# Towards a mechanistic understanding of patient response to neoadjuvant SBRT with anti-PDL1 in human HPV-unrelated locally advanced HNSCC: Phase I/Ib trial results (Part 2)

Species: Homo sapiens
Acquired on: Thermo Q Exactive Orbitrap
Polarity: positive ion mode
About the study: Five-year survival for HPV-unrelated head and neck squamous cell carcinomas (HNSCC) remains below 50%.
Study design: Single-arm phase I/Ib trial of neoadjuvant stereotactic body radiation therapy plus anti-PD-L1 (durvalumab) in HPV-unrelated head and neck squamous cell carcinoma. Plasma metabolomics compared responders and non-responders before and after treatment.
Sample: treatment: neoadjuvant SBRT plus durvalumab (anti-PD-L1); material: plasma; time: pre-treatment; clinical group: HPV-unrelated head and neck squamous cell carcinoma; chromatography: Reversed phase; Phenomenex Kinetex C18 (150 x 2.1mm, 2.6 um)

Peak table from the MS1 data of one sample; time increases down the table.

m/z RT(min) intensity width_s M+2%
153.068 1.74 1.0e5 1 -
224.011 1.74 8.8e4 4 -
125.529 1.74 7.9e4 4 -
166.991 1.74 7.4e4 6 -
120.025 1.74 7.0e4 2 -
151.063 1.74 6.9e4 3 -
169.122 1.74 6.7e4 4 -
149.988 1.74 6.6e4 3 -
112.518 1.74 5.7e4 4 -
95.085 1.74 5.6e4 29 -
203.994 1.74 5.3e4 6 -
166.004 1.74 4.2e4 5 -
158.118 1.75 2.5e5 2 -
247.144 1.75 2.4e5 1 -
110.060 1.75 2.3e5 1 -
400.217 1.75 2.3e5 1 -
356.191 1.75 2.1e5 1 -
135.101 1.75 2.1e5 4 -
181.988 1.75 1.8e5 11 -
83.068 1.75 1.1e5 4 -
390.139 1.75 8.6e4 1 -
219.976 1.75 5.8e4 4 -
115.075 1.75 5.4e4 26 -
385.206 1.75 3.4e5 1 -
421.167 1.75 2.7e5 1 -
112.520 1.75 2.1e5 5 -
242.034 1.75 2.0e5 5 -
128.107 1.75 1.8e5 1 -
139.075 1.75 1.8e5 1 -
355.159 1.75 1.5e5 1 -
124.956 1.75 1.1e5 4 -
143.107 1.75 9.8e4 2 -
167.107 1.75 9.3e4 4 -
103.039 1.75 9.2e4 2 -
190.050 1.75 7.9e4 4 -
196.060 1.75 7.7e4 2 -
169.086 1.75 6.8e4 6 -
200.018 1.75 5.1e4 4 -
155.107 1.75 4.9e4 57 -
156.102 1.76 3.8e5 2 -
429.232 1.76 2.4e5 1 -
241.203 1.77 3.4e5 1 -
578.337 1.77 3.2e5 1 -
943.051 1.77 3.0e5 1 -
184.133 1.77 2.7e5 1 -
737.619 1.77 2.7e5 2 -
737.508 1.77 2.4e5 1 -
548.290 1.77 2.1e5 1 -
85.078 1.77 2.0e5 5 -
972.162 1.77 1.7e5 1 -
566.427 1.77 2.7e5 1 -
851.931 1.77 2.2e5 2 -
130.050 1.77 1.5e5 1 -
877.134 1.77 1.2e5 3 -
132.034 1.77 9.1e4 5 -
826.786 1.78 2.1e5 2 -
780.825 1.78 1.0e5 1 -
124.112 1.78 3.1e5 1 -
308.175 1.78 2.9e5 1 -
153.091 1.78 2.1e5 2 -
125.096 1.78 1.6e5 2 -
966.277 1.78 9.5e4 3 -
105.033 1.79 3.0e5 2 -
185.165 1.79 2.1e5 2 -
171.138 1.79 2.0e5 3 -
965.715 1.79 1.8e5 2 -
118.065 1.80 3.0e5 2 -
966.665 1.80 1.6e5 2 -
174.185 1.80 1.4e5 1 -
952.325 1.80 1.3e5 1 -
153.127 1.80 1.2e5 2 -
103.050 1.80 9.5e4 8 -
244.154 1.80 9.0e4 1 -
142.991 1.80 7.2e4 6 -
452.206 1.80 3.0e5 1 -
218.978 1.80 2.3e5 12 -
257.167 1.80 1.9e5 2 -
966.553 1.80 1.5e5 2 -
166.086 1.80 1.5e5 2 -
124.956 1.80 1.0e5 6 -
183.101 1.80 8.7e4 3 -
143.959 1.80 8.3e4 6 -
130.008 1.80 8.3e4 3 -
215.128 1.80 8.2e4 3 -
86.060 1.80 7.6e4 8 -
165.031 1.80 6.1e4 5 -
500.332 1.81 2.2e5 2 -
154.086 1.81 1.9e5 1 -
204.105 1.81 1.6e5 1 -
325.212 1.81 1.3e5 1 -
373.233 1.81 9.2e4 1 -
73.065 1.81 6.7e4 2 -
141.091 1.81 4.9e4 4 -
112.520 1.81 2.9e5 2 -
239.091 1.81 2.9e5 2 -
171.099 1.81 8.7e4 7 -
185.153 1.81 5.7e4 2 -
199.180 1.81 5.0e4 3 -
240.180 1.82 2.9e5 1 -
202.144 1.82 2.4e5 1 -
526.249 1.82 2.2e5 2 -
114.016 1.82 1.6e5 10 -
327.228 1.82 1.3e5 2 -
93.037 1.82 1.3e5 3 -
177.952 1.82 1.2e5 5 -
300.217 1.82 1.1e5 2 -
224.126 1.82 1.0e5 1 -
136.112 1.82 5.9e4 7 -
123.055 1.82 5.9e4 4 -
151.112 1.82 5.5e4 6 -
139.112 1.82 5.3e4 6 -
342.015 1.82 4.8e4 4 -
536.330 1.82 3.0e5 2 -
386.061 1.82 1.2e5 2 -
108.023 1.82 9.8e4 11 -
109.101 1.82 8.6e4 5 -
111.039 1.82 7.3e4 4 -
185.007 1.82 6.3e4 8 -
312.216 1.83 3.7e5 2 -
227.010 1.83 3.7e5 7 -
134.060 1.83 3.3e5 3 -
196.017 1.83 3.1e5 7 -
178.991 1.83 2.5e5 13 -
169.133 1.83 2.4e5 1 -
183.020 1.83 2.2e5 10 -
213.983 1.83 2.0e5 12 -
194.115 1.83 1.9e5 2 -
299.232 1.83 1.8e5 1 -
228.007 1.83 1.8e5 8 -
340.172 1.83 1.5e5 1 -
182.022 1.83 1.4e5 7 -
138.995 1.83 1.3e5 11 -
152.995 1.83 1.3e5 33 -
120.026 1.83 1.2e5 4 -
217.191 1.83 1.1e5 2 -
169.122 1.83 1.1e5 5 -
367.991 1.83 1.0e5 5 -
349.007 1.83 9.8e4 7 -
173.117 1.83 9.3e4 1 -
378.041 1.83 7.7e4 5 -
141.989 1.83 7.2e4 4 -
387.248 1.83 7.1e4 1 -
224.988 1.83 7.0e4 5 -
212.986 1.83 6.8e4 4 -
195.020 1.83 6.7e4 5 -
139.075 1.83 6.6e4 4 -
192.022 1.83 6.3e4 5 -
313.164 1.83 6.3e4 1 -
132.957 1.83 6.2e4 4 -
164.067 1.83 5.9e4 3 -
354.931 1.83 5.1e4 7 -
165.091 1.83 4.2e4 3 -
302.232 1.83 3.1e5 2 -
112.519 1.83 2.8e5 2 -
174.149 1.83 2.3e5 1 -
341.243 1.83 2.3e5 2 -
110.522 1.83 1.9e5 7 -
271.165 1.83 1.7e5 1 -
573.422 1.83 1.4e5 1 -
344.014 1.83 8.4e4 5 -
209.153 1.83 4.0e4 6 -
297.290 1.84 1.3e5 1 -
269.043 1.84 9.5e4 4 -
271.237 1.84 6.5e4 1 -
70.492 1.84 5.1e4 4 -
89.068 1.84 4.8e4 8 -
133.101 1.84 4.7e4 3 -
89.507 1.85 3.0e5 6 -
186.149 1.85 2.2e5 2 -
139.018 1.85 1.4e5 10 -
160.984 1.85 1.4e5 7 -
270.040 1.85 1.3e5 3 -
241.191 1.85 1.3e5 2 -
315.133 1.85 1.1e5 2 -
133.033 1.85 7.6e4 7 -
251.185 1.85 6.9e4 2 -
142.987 1.85 5.7e4 4 -
207.174 1.85 4.7e4 2 -
105.953 1.85 3.5e5 2 -
217.979 1.85 3.3e5 6 -
153.993 1.85 3.3e5 7 -
124.087 1.85 2.6e5 10 -
200.037 1.85 2.5e5 2 -
200.012 1.85 2.2e5 7 -
274.183 1.85 2.0e5 1 -
200.070 1.85 2.0e5 3 -
110.522 1.85 2.0e5 2 -
198.149 1.85 1.8e5 2 -
143.981 1.85 1.8e5 51 -
468.262 1.85 1.7e5 2 -
130.522 1.85 1.7e5 8 -
358.258 1.85 1.6e5 2 -
81.070 1.85 1.5e5 2 -
98.014 1.85 1.4e5 14 -
138.055 1.85 1.3e5 2 -
182.012 1.85 1.3e5 6 -
219.174 1.85 1.2e5 2 -
216.159 1.85 1.2e5 2 -
219.976 1.85 1.2e5 5 -
262.237 1.85 1.2e5 2 -
